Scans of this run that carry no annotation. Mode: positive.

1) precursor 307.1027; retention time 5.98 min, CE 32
[307.1026,100]
[216.8910,2]
[216.0482,34]
[160.0345,5]
[158.0194,6]
[149.0687,3]

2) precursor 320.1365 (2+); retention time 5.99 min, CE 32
[320.1371,100]
[311.6330,9]
[311.1252,12]
[302.7893,10]
[298.6236,17]
[298.1227,86]
[290.0403,10]
[289.6151,11]
[160.8735,9]
[112.2639,9]
[110.0728,17]
[91.8770,8]
[86.0964,34]
[84.0806,12]
[84.0438,12]
[80.8075,10]

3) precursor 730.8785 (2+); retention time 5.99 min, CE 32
[902.7856,15]
[902.4442,24]
[902.0957,14]
[892.4659,18]
[870.4612,14]
[859.0748,14]
[725.0248,37]
[724.6926,32]
[724.3940,16]
[722.3674,13]
[721.8658,18]
[678.3785,23]
[605.3335,11]
[604.8316,20]
[566.2504,11]
[354.2012,12]
[242.1530,11]
[240.1393,14]
[216.0967,51]
[204.0871,14]
[201.1249,29]
[199.0742,14]
[186.0789,14]
[185.1670,17]
[181.0623,21]
[168.0666,15]
[144.0675,15]
[138.0553,23]
[133.0618,28]
[129.1230,12]
[129.1026,100]
[126.0563,27]
[120.0812,53]
[110.0715,78]
[105.0665,27]
[101.0712,22]

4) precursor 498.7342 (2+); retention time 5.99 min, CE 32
[974.4935,5]
[681.8773,2]
[585.6407,5]
[585.3215,6]
[532.2740,3]
[531.3018,3]
[530.9612,6]
[498.7349,100]
[492.6226,7]
[454.9261,3]
[441.2202,5]
[434.7135,2]
[434.2118,10]
[279.0966,2]
[247.1077,3]
[240.0959,7]
[229.1187,3]
[215.1033,6]
[212.1023,4]
[201.1241,8]
[195.0771,3]
[187.1079,9]
[183.1128,2]
[156.0772,11]
[136.0759,29]
[129.1018,11]
[129.0663,10]
[119.0494,3]
[110.0715,28]
[101.0707,2]
[88.0393,3]
[86.0965,11]
[84.0810,8]
[84.0445,17]
[72.0809,7]
[70.0651,3]

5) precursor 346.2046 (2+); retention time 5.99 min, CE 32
[563.3141,3]
[545.2869,3]
[460.2822,9]
[443.2615,2]
[442.2698,9]
[424.2553,8]
[377.7704,3]
[346.2056,100]
[341.1944,16]
[337.7003,7]
[337.1989,17]
[333.2085,4]
[328.6907,3]
[328.1933,11]
[323.1906,4]
[319.0981,3]
[315.1957,9]
[302.7970,3]
[297.1842,6]
[279.1754,3]
[204.1352,12]
[201.1279,2]
[195.0866,14]
[185.0934,3]
[178.1872,3]
[167.0898,3]
[130.0857,5]
[129.1015,13]
[110.0715,33]
[103.5054,3]
[84.0809,46]
[80.9952,2]

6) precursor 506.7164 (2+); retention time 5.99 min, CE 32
[633.3362,7]
[544.2454,7]
[506.7172,100]
[498.7165,8]
[498.2014,21]
[497.7206,18]
[449.2093,7]
[442.6970,10]
[442.1788,16]
[433.6815,5]
[433.1912,7]
[377.6777,7]
[369.1668,11]
[368.6690,29]
[348.1595,10]
[347.6578,39]
[320.1530,6]
[311.1573,23]
[301.1281,6]
[290.6466,6]
[290.1457,31]
[261.6222,6]
[201.1242,7]
[197.1291,11]
[187.1094,8]
[136.0757,25]
[129.1023,20]
[120.0809,32]
[110.0716,67]
[106.0502,8]
[102.0545,6]
[88.0387,6]
[86.0964,31]
[84.0811,20]
[84.0444,20]
[72.0811,26]

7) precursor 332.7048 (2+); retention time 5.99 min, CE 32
[332.7050,100]
[324.2019,23]
[323.6994,83]
[319.0954,6]
[315.1961,28]
[314.6942,55]
[312.1796,12]
[306.1887,16]
[305.6887,37]
[301.0881,4]
[300.6978,5]
[294.1674,8]
[292.1899,6]
[291.6935,15]
[277.1425,4]
[235.1185,4]
[201.1278,4]
[175.1184,18]
[159.1176,6]
[158.0930,3]
[157.1061,4]
[156.5936,9]
[156.0771,14]
[147.5878,11]
[133.5899,10]
[112.0872,13]
[110.0714,19]
[81.0700,4]
[70.0652,17]
[69.0698,3]
[60.0559,5]

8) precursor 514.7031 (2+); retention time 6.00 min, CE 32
[614.9796,7]
[532.2643,7]
[514.7036,71]
[506.1952,18]
[505.7076,22]
[463.1940,11]
[462.6977,31]
[453.6866,7]
[450.1784,12]
[441.1776,17]
[427.1848,9]
[407.6527,8]
[398.6562,8]
[397.1230,8]
[377.1590,10]
[376.6497,25]
[215.1027,16]
[187.1423,8]
[187.1079,39]
[185.1653,13]
[185.0996,11]
[156.0774,8]
[147.0764,10]
[136.0763,22]
[130.0495,18]
[129.1026,32]
[129.0669,8]
[111.0751,7]
[110.0717,72]
[102.0545,23]
[101.0710,13]
[86.0964,71]
[84.0806,27]
[84.0443,53]
[83.0601,7]
[72.0809,100]

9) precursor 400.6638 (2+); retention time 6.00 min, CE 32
[687.2449,6]
[465.1456,4]
[368.1164,7]
[271.1057,6]
[253.0926,12]
[159.0921,6]
[156.0777,5]
[110.0714,27]
[86.0965,100]
[84.0811,7]
[69.0701,7]

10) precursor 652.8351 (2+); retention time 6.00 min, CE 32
[813.4291,5]
[793.3810,6]
[772.7385,5]
[766.7336,6]
[652.8395,100]
[644.3160,5]
[571.3125,6]
[562.7939,8]
[562.2941,14]
[548.8004,6]
[548.3025,11]
[461.2783,6]
[460.2760,29]
[319.1352,8]
[292.1018,8]
[274.0910,24]
[243.1333,7]
[204.0848,8]
[201.1232,19]
[197.0445,6]
[195.0835,6]
[186.0788,10]
[185.1637,11]
[167.0344,9]
[156.0768,12]
[147.0765,10]
[144.0649,8]
[138.0554,11]
[136.0761,8]
[130.0499,11]
[129.1024,33]
[126.0549,12]
[121.0285,14]
[110.0714,85]
[102.0541,7]
[101.0715,17]

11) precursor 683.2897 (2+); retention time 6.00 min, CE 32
[1033.3998,7]
[962.3679,6]
[847.3292,4]
[838.7315,5]
[838.3876,7]
[838.0564,8]
[757.6660,5]
[705.3041,4]
[683.2958,100]
[678.3018,6]
[661.2797,5]
[633.2766,7]
[563.2518,5]
[404.2133,4]
[333.1763,6]
[324.1379,4]
[274.0925,4]
[256.1435,4]
[242.1496,4]
[216.0976,20]
[201.1214,5]
[195.0855,7]
[185.1646,4]
[181.0611,6]
[147.0767,4]
[141.1019,4]
[138.0548,6]
[136.0760,7]
[130.1063,4]
[130.0495,7]
[129.1024,55]
[126.0546,7]
[110.0715,55]
[105.0660,11]
[102.0547,5]
[101.0710,10]

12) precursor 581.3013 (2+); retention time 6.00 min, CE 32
[823.8912,11]
[823.3965,26]
[822.9010,26]
[779.8708,11]
[779.3920,20]
[649.5471,7]
[648.9423,6]
[575.9650,8]
[575.7983,7]
[575.6276,16]
[575.2880,12]
[565.9581,7]
[527.2675,7]
[526.9433,7]
[521.2665,9]
[520.9349,9]
[319.1380,12]
[235.1201,9]
[216.0993,8]
[185.0929,16]
[157.0985,22]
[156.0770,21]
[147.0770,8]
[145.0623,8]
[136.0757,18]
[132.0779,7]
[129.1023,26]
[129.0667,8]
[120.0808,12]
[110.0714,100]
[101.0708,13]
[88.0396,8]
[87.0554,10]
[86.0963,13]
[84.0808,25]
[84.0448,26]

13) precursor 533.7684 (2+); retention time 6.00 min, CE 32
[894.9644,9]
[886.4475,8]
[779.9178,11]
[658.8504,15]
[634.6638,10]
[634.3187,32]
[633.9880,54]
[633.6589,32]
[628.3166,17]
[627.9788,11]
[609.8140,11]
[609.3151,23]
[573.8028,12]
[471.1743,11]
[360.1393,9]
[259.0922,15]
[242.1507,11]
[241.0832,10]
[231.0985,17]
[226.1188,13]
[215.1405,10]
[213.1582,27]
[213.0884,12]
[212.1046,9]
[203.1036,17]
[185.1649,79]
[185.0936,10]
[140.0710,17]
[133.0612,15]
[131.1194,11]
[129.1024,66]
[102.0551,30]
[101.0708,25]
[86.0964,100]
[84.0808,38]
[84.0445,33]

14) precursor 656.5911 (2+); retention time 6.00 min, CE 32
[823.4081,13]
[822.9012,21]
[802.3998,11]
[779.8738,11]
[779.3860,15]
[759.3960,10]
[582.2754,15]
[581.9487,50]
[581.6207,95]
[581.2865,100]
[575.6104,11]
[575.2861,11]
[319.1396,13]
[292.1011,16]
[274.0920,58]
[243.1351,12]
[216.0982,18]
[214.0741,11]
[204.0868,19]
[201.1237,40]
[197.1288,24]
[197.0448,20]
[186.0765,24]
[185.0920,13]
[179.0335,12]
[167.0339,25]
[157.0972,20]
[144.0655,21]
[138.0541,20]
[132.1022,20]
[129.1024,22]
[126.0553,31]
[121.0285,35]
[110.0717,77]
[105.0659,11]
[101.0709,24]

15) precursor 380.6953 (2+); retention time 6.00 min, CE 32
[661.3105,10]
[533.2683,12]
[532.2766,41]
[352.1133,6]
[326.1145,6]
[317.1881,15]
[254.1565,8]
[235.0828,7]
[229.1196,15]
[201.1236,39]
[183.1130,7]
[110.0716,6]
[102.0552,11]
[95.0646,6]
[84.0811,16]
[84.0449,6]
[72.0810,100]
[70.0652,6]
[59.5575,5]
[55.0548,5]

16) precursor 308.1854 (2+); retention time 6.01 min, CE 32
[290.1717,44]
[262.8943,56]
[220.8866,28]
[218.8703,35]
[217.0509,83]
[216.0480,100]
[211.1047,86]
[190.8695,32]
[138.0523,39]
[110.0712,35]
[70.0654,41]

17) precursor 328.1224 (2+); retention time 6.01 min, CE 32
[302.7993,27]
[213.1594,60]
[185.1647,60]
[116.0711,100]
[86.0969,70]
[84.0446,29]

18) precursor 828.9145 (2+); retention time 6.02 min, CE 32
[1074.5647,2]
[1073.5669,5]
[975.4957,5]
[974.5076,13]
[957.4584,2]
[903.4583,4]
[828.9042,100]
[820.9004,2]
[820.4166,3]
[819.9007,2]
[789.4226,3]
[769.3741,2]
[683.3286,2]
[661.3287,4]
[584.2582,5]
[537.2870,1]
[533.2708,2]
[472.1746,2]
[471.1722,12]
[453.1645,2]
[342.1295,6]
[324.1176,5]
[259.0919,9]
[243.1406,2]
[241.0817,8]
[231.0983,2]
[226.1192,3]
[215.1394,2]
[213.0862,4]
[195.0771,4]
[185.1645,3]
[185.0918,2]
[167.0831,1]
[140.0707,2]
[130.0495,3]
[129.1023,6]

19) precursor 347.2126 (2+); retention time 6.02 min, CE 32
[585.1022,4]
[565.3226,4]
[547.3131,5]
[546.3304,7]
[529.3223,3]
[472.2919,4]
[462.2980,10]
[454.2698,4]
[445.2856,4]
[444.2880,9]
[426.2758,8]
[347.2138,100]
[341.1906,7]
[338.7096,4]
[338.2075,9]
[329.2024,6]
[319.0938,21]
[315.2043,4]
[302.8105,5]
[301.0848,15]
[297.6860,3]
[278.0272,4]
[216.7945,4]
[204.1350,7]
[195.0859,6]
[137.2842,3]
[136.0613,7]
[133.0612,3]
[130.0863,3]
[129.1021,15]
[110.0715,26]
[84.0809,64]
[74.9662,3]
[54.4941,3]
[54.0741,3]

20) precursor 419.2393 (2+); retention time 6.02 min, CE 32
[675.3622,11]
[658.3490,7]
[657.3499,12]
[547.3029,14]
[546.3114,6]
[529.3071,5]
[463.3091,8]
[462.2964,33]
[444.2832,14]
[426.2697,7]
[419.2403,100]
[410.7313,17]
[410.2370,30]
[409.7265,6]
[401.7210,17]
[401.2307,8]
[393.2189,9]
[392.7177,19]
[392.2156,5]
[378.7267,9]
[369.7130,8]
[279.6525,5]
[225.4976,5]
[195.0853,5]
[189.0664,5]
[163.1075,7]
[145.0980,33]
[129.3983,5]
[128.0707,86]
[122.0700,5]
[110.0724,22]
[100.0762,24]
[88.0383,6]
[84.0809,8]
[84.0443,13]
[82.0651,32]

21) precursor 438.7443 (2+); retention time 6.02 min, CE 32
[673.3780,3]
[655.3416,4]
[545.3022,5]
[527.2955,3]
[509.2763,3]
[461.2844,3]
[460.2810,13]
[442.2684,9]
[438.7455,100]
[430.2329,10]
[429.7397,4]
[394.2201,3]
[383.6993,3]
[372.1877,3]
[333.2085,3]
[315.1962,6]
[297.1890,3]
[240.1375,5]
[204.1355,4]
[195.0889,5]
[182.7733,3]
[167.0896,2]
[139.0862,3]
[131.2695,3]
[129.1023,37]
[110.0710,26]
[102.0543,3]
[86.0954,3]
[84.0808,41]
[84.0445,7]
[76.0394,3]
[70.0652,8]

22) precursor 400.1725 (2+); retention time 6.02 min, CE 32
[532.7883,14]
[514.7734,9]
[468.2647,12]
[467.7575,11]
[403.2067,9]
[393.5457,12]
[389.6755,9]
[367.8537,13]
[361.8458,20]
[253.0902,10]
[156.0771,9]
[133.0606,16]
[129.1024,35]
[117.5609,8]
[110.0712,77]
[106.0495,22]
[101.0707,12]
[88.0394,83]
[86.0963,100]
[84.0807,76]
[84.0448,43]
[72.0812,9]
[70.0651,13]
[70.0286,26]
[65.4581,8]
[60.0446,19]

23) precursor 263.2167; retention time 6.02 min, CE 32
[120.0809,89]
[116.0706,100]
[70.0652,10]

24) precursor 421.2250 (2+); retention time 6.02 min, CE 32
[421.2202,100]
[302.7922,48]
[272.7628,24]
[249.9585,26]
[136.0610,26]
[129.1036,34]
[110.0717,67]
[86.0972,41]
[84.0807,34]

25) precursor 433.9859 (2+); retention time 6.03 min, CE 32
[551.4427,20]
[453.9211,19]
[370.8444,20]
[307.0291,24]
[215.7220,20]
[129.1025,56]
[110.0715,100]
[88.0389,32]
[86.0965,55]
[84.0806,85]
[84.0443,32]
[70.0651,27]

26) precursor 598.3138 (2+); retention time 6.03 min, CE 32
[812.1017,3]
[598.3099,100]
[589.7999,6]
[589.3139,6]
[545.7839,4]
[463.2877,3]
[462.3025,10]
[365.1969,3]
[302.7517,3]
[229.1186,3]
[205.0850,8]
[202.1272,3]
[201.1237,21]
[197.1278,3]
[185.1678,3]
[166.1014,4]
[166.0636,3]
[147.0775,5]
[144.0651,4]
[141.1031,4]
[137.0802,4]
[136.0760,17]
[133.0619,10]
[132.1025,4]
[130.0505,4]
[129.1023,29]
[126.0566,4]
[110.0716,41]
[102.0550,3]
[101.0717,12]
[98.0598,4]
[88.0400,9]
[87.1006,4]
[86.0965,33]
[84.0810,22]
[84.0447,28]

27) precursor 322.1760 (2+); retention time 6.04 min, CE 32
[584.0706,5]
[333.2041,12]
[322.1761,28]
[315.1938,44]
[314.1817,5]
[313.6820,26]
[313.1711,34]
[308.9205,5]
[305.1713,7]
[304.6791,23]
[304.1642,20]
[297.1830,18]
[295.1584,7]
[294.1620,5]
[293.1356,24]
[279.1718,4]
[276.1281,8]
[275.1253,100]
[258.0979,8]
[247.1299,6]
[231.1374,10]
[220.4057,5]
[218.8693,10]
[217.1223,6]
[216.2495,5]
[203.1069,5]
[202.1096,8]
[201.1264,10]
[187.1121,5]
[185.0965,6]
[159.1161,7]
[156.0771,92]
[131.0857,5]
[110.0712,88]
[82.0527,4]
[57.2619,4]

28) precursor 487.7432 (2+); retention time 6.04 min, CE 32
[760.3824,16]
[661.3091,15]
[632.3350,12]
[631.3423,40]
[604.8223,15]
[533.2764,15]
[532.2726,54]
[479.2472,13]
[478.7483,46]
[478.2457,93]
[403.2304,46]
[397.2127,10]
[326.1331,18]
[304.1650,11]
[298.1393,34]
[287.1335,11]
[280.1307,10]
[274.1874,12]
[229.1191,23]
[226.0819,20]
[215.1026,18]
[201.1245,28]
[187.1076,52]
[136.0759,13]
[129.1018,22]
[120.0810,43]
[112.0872,10]
[110.0715,32]
[106.0495,18]
[101.0706,13]
[86.0965,11]
[84.0809,13]
[84.0445,32]
[83.0604,17]
[72.0809,100]
[70.0653,22]

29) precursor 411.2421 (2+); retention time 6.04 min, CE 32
[693.3808,3]
[675.3713,2]
[658.3534,2]
[657.3589,3]
[547.3132,5]
[529.3011,3]
[470.2384,3]
[463.2908,3]
[462.2955,16]
[444.2865,7]
[426.2752,3]
[411.2419,100]
[402.7328,3]
[402.2272,7]
[401.7216,10]
[393.7239,2]
[392.7092,3]
[384.7147,3]
[375.7119,2]
[332.1953,3]
[276.1536,2]
[240.1346,2]
[195.0841,6]
[147.1127,6]
[130.0862,8]
[129.1022,22]
[110.0713,11]
[102.0549,2]
[85.0842,2]
[85.0651,2]
[84.0808,47]
[84.0446,6]

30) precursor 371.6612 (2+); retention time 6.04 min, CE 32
[568.2512,8]
[457.2211,15]
[350.2214,7]
[349.6659,8]
[348.6516,7]
[348.1429,13]
[332.1461,7]
[310.1519,26]
[304.6280,12]
[292.1407,15]
[286.1026,7]
[258.1096,9]
[242.1133,16]
[240.0972,13]
[235.1180,19]
[231.1137,8]
[223.0811,16]
[214.1080,8]
[213.0981,100]
[207.1233,10]
[195.0860,9]
[181.0602,9]
[175.0718,43]
[166.0616,6]
[131.0814,19]
[130.0494,19]
[129.0658,24]
[128.0345,11]
[120.0807,18]
[110.0717,96]
[84.0806,9]
[84.0439,18]
[82.0283,6]
[70.0654,34]
[70.0289,7]
[60.0448,9]

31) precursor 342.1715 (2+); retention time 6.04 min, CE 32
[456.2278,5]
[455.2250,27]
[269.1609,10]
[229.1182,7]
[202.1267,8]
[201.1235,100]
[183.1131,9]
[159.0763,5]
[157.0800,4]
[156.1022,9]
[156.0770,83]
[141.1023,10]
[110.0714,34]
[88.0394,7]
[86.0965,45]

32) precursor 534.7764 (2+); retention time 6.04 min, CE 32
[904.4577,2]
[810.4569,3]
[636.9875,4]
[534.7769,100]
[526.7665,3]
[526.2736,22]
[525.7716,40]
[517.2634,5]
[516.7693,6]
[462.2981,16]
[444.2851,5]
[405.7303,3]
[321.1773,4]
[259.0947,3]
[241.0825,3]
[234.1425,3]
[231.0968,5]
[226.1194,2]
[213.1592,2]
[213.0861,2]
[203.1038,2]
[195.0786,2]
[185.1656,8]
[147.1134,7]
[147.0770,3]
[136.0759,3]
[130.0861,8]
[130.0499,3]
[129.1023,26]
[129.0675,3]
[110.0716,22]
[102.0550,10]
[101.0712,6]
[86.0965,22]
[84.0808,45]
[84.0444,21]

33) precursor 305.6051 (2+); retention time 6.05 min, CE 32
[394.9385,11]
[305.6048,100]
[296.1707,11]
[282.6002,19]
[268.1389,19]
[250.0888,34]
[228.1323,22]
[227.0870,51]
[220.8831,28]
[219.8674,16]
[218.8680,47]
[218.0791,15]
[202.8715,14]
[175.0860,14]
[158.0602,16]
[156.0774,18]
[147.0766,20]
[143.1051,11]
[131.0688,80]
[130.0670,76]
[129.0653,13]
[126.0997,14]
[125.0973,17]
[110.0710,40]
[105.0701,10]
[102.0548,26]
[86.0314,15]
[85.0285,68]
[84.0440,46]
[84.0340,10]

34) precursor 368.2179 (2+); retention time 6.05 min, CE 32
[657.7429,11]
[510.2639,11]
[495.8839,12]
[442.2608,14]
[397.5973,12]
[385.2263,14]
[368.2200,100]
[359.7154,17]
[359.2094,22]
[315.1958,14]
[239.1124,16]
[217.4322,10]
[216.0662,12]
[201.1232,25]
[145.2989,10]
[129.1022,21]
[110.0718,71]
[86.0964,24]
[84.0812,61]
[70.0643,10]

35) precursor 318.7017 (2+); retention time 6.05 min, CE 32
[444.2802,6]
[426.2744,10]
[322.9587,8]
[318.7020,100]
[310.1998,9]
[309.6976,34]
[301.1922,7]
[301.0831,6]
[300.6910,27]
[299.2019,14]
[292.1867,8]
[291.6850,18]
[284.1702,26]
[270.6613,8]
[266.1606,13]
[220.8833,13]
[219.1360,5]
[218.8685,10]
[202.8755,8]
[189.0730,6]
[173.1294,4]
[156.0772,14]
[155.0914,8]
[147.1143,8]
[136.0752,5]
[130.0863,6]
[130.0663,6]
[129.1023,12]
[110.0713,62]
[98.2833,5]
[85.0286,4]
[84.0810,51]
[81.0704,4]
[79.5406,4]
[71.5668,4]
[69.0702,4]

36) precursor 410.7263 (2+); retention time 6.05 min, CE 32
[657.3610,6]
[547.3118,9]
[529.2997,7]
[470.2389,16]
[462.2954,29]
[460.2778,5]
[444.2845,13]
[426.2743,5]
[402.2222,29]
[401.7211,72]
[401.2296,5]
[393.7204,6]
[393.2197,8]
[392.7160,28]
[384.7141,5]
[332.1906,7]
[315.1969,5]
[297.1789,5]
[276.1556,10]
[258.1429,5]
[240.1364,5]
[235.6231,5]
[195.0858,27]
[178.0610,8]
[167.0920,12]
[147.1134,15]
[136.0762,7]
[130.0865,13]
[130.0504,6]
[129.1026,49]
[110.0714,32]
[102.0548,12]
[85.0651,5]
[84.0808,100]
[84.0445,17]
[81.0696,4]

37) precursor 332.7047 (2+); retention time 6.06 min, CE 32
[455.2262,17]
[437.2098,10]
[340.1991,13]
[332.7033,11]
[323.6965,8]
[323.1935,21]
[319.0975,12]
[315.6502,4]
[315.1937,9]
[314.1883,11]
[312.1826,4]
[301.0862,9]
[289.6501,13]
[269.1610,12]
[239.1048,4]
[211.1077,7]
[201.1241,18]
[183.1472,5]
[183.1125,55]
[175.1196,6]
[156.0770,100]
[155.1177,36]
[141.1025,5]
[138.0916,7]
[115.0505,18]
[110.0714,55]
[88.0389,11]
[86.0967,23]
[70.0651,8]
[70.0286,4]

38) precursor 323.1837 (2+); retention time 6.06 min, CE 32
[444.2894,5]
[426.2776,4]
[314.6810,18]
[314.1786,70]
[305.6742,35]
[305.1735,100]
[300.1855,4]
[296.6709,4]
[296.1686,15]
[293.1345,5]
[291.6799,4]
[291.1757,12]
[282.1710,5]
[275.1253,24]
[258.0985,4]
[218.8690,5]
[156.0769,37]
[147.0724,7]
[111.0746,5]
[110.0714,78]

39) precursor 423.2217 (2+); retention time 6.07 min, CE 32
[632.3449,6]
[631.3411,28]
[532.2729,17]
[403.2301,20]
[316.1740,8]
[287.1351,7]
[274.1878,5]
[229.1184,9]
[215.1027,27]
[201.1233,10]
[188.1107,6]
[187.1079,100]
[183.1129,4]
[169.0977,6]
[142.0858,12]
[127.0869,9]
[72.0809,40]

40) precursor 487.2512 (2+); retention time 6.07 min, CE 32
[746.3589,6]
[730.4056,7]
[632.3462,9]
[631.3409,40]
[533.2737,7]
[532.2721,52]
[487.2522,7]
[478.7463,36]
[478.2466,100]
[413.7236,7]
[403.2297,36]
[397.2101,10]
[326.1355,19]
[325.1513,7]
[304.1615,11]
[298.1398,29]
[297.1567,8]
[287.1342,12]
[280.1288,9]
[274.1880,11]
[239.1508,9]
[229.1189,14]
[226.0816,18]
[201.1234,29]
[187.1085,15]
[183.1129,7]
[181.0615,6]
[175.1183,7]
[120.0811,11]
[112.0872,7]
[110.0715,8]
[101.0713,11]
[84.0446,22]
[83.0607,12]
[72.0809,67]
[70.0652,10]

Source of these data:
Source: Homo sapiens
Acquired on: Thermo Q Exactive HF-X Orbitrap
Study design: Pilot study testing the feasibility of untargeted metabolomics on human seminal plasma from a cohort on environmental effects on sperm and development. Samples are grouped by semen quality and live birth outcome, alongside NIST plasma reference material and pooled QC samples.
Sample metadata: material: seminal plasma; clinical group: normal semen quality; birth outcome: Live birth; seminal quality: NSQ
Dataset: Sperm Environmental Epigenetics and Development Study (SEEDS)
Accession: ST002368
